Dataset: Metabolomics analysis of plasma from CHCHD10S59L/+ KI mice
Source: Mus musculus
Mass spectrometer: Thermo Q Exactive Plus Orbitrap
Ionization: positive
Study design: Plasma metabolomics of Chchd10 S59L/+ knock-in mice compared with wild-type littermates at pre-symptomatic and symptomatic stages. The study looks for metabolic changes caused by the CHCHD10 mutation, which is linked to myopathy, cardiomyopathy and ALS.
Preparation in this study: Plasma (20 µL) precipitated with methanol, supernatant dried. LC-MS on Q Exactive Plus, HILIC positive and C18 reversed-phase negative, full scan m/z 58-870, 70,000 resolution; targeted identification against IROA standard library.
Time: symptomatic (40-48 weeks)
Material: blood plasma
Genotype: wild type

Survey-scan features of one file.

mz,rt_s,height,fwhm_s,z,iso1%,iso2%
207.058,73,5.7e5,2,-,-,-
242.176,73,1.4e6,3,-,-,-
422.364,73,1.1e6,2,-,-,-
191.180,73,1.0e6,3,-,-,-
751.514,73,9.1e5,2,-,-,-
225.149,73,9.0e5,2,-,-,-
394.369,73,9.0e5,2,-,-,-
500.274,73,7.1e5,3,-,-,-
407.303,73,1.8e6,2,-,-,-
380.353,73,1.7e6,3,-,-,-
715.585,73,1.5e6,2,-,-,-
72.045,73,1.4e6,2,-,-,-
113.060,73,1.2e6,2,-,-,-
705.518,73,1.2e6,1,-,-,-
307.191,73,1.1e6,7,-,-,-
237.185,73,9.8e5,3,-,-,-
452.375,73,9.6e5,2,-,-,-
177.091,73,9.4e5,7,-,-,-
129.091,73,9.1e5,5,-,-,-
367.213,74,2.3e6,4,-,-,-
59.037,74,1.9e6,3,-,-,-
366.338,74,1.6e6,2,-,-,-
369.183,74,1.5e6,3,-,-,-
199.189,74,1.5e6,4,-,-,-
202.144,74,1.0e6,2,-,-,-
99.045,74,9.9e5,5,-,-,-
325.322,74,9.6e5,2,-,-,-
194.126,74,9.0e5,2,-,-,-
366.229,74,8.8e5,3,-,-,-
368.353,74,7.4e5,2,-,-,-
176.152,74,6.2e5,3,-,-,-
180.139,74,2.2e6,2,-,-,-
137.133,74,2.1e6,6,-,-,-
71.050,74,2.1e6,3,-,-,-
211.157,74,2.0e6,3,-,-,-
86.061,74,1.9e6,3,-,-,-
368.317,74,1.9e6,5,-,-,-
406.369,74,1.7e6,3,-,-,-
211.145,74,1.5e6,3,-,-,-
667.600,74,1.4e6,2,-,-,-
